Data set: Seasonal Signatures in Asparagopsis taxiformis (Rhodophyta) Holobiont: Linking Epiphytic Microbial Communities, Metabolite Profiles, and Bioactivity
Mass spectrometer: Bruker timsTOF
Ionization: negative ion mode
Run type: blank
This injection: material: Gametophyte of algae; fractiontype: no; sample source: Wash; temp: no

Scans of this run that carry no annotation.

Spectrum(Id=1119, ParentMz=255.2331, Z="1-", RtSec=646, ions=[(154.9466,7),(255.2335,100)])

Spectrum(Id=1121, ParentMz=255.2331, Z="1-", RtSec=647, ions=[(196.8698,6),(237.2216,4),(255.2330,100)])

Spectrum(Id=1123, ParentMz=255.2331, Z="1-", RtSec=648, ions=[(255.2326,100)])

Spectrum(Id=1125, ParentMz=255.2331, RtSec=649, ions=[(149.9650,4),(255.2335,100)])

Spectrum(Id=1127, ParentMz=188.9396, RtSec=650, ions=[(126.9051,100)])

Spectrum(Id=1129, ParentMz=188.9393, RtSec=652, ions=[(126.9054,100),(188.9377,25)])

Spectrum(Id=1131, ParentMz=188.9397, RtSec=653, ions=[(126.9056,100),(188.9371,20)])

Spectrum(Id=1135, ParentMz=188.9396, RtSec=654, ions=[(126.9050,100),(188.9376,11)])

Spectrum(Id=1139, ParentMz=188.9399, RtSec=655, ions=[(126.9053,100),(188.9406,24)])

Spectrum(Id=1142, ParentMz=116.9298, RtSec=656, ions=[(100.9269,22),(116.9288,100)])

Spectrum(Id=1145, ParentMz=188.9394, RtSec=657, ions=[(126.9040,100),(145.0686,11)])

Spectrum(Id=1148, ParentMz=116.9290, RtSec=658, ions=[(100.9255,43),(116.9286,100)])

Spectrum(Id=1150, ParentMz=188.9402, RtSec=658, ions=[(126.9044,100),(188.9397,22)])

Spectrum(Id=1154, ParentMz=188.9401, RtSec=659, ions=[(126.9057,100),(188.9385,19)])

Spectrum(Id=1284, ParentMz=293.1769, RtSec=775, ions=[(188.9393,20),(220.1472,100),(221.1545,68),(222.1602,31),(236.1071,52),(237.1092,8)])

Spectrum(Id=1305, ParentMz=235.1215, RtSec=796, ions=[(177.0929,72),(216.9219,37),(235.1236,100)])

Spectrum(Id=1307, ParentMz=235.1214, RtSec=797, ions=[(177.0901,100)])

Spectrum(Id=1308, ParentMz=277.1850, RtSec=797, ions=[(277.1868,100)])

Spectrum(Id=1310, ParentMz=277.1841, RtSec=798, ions=[(222.9150,59),(277.1866,100)])
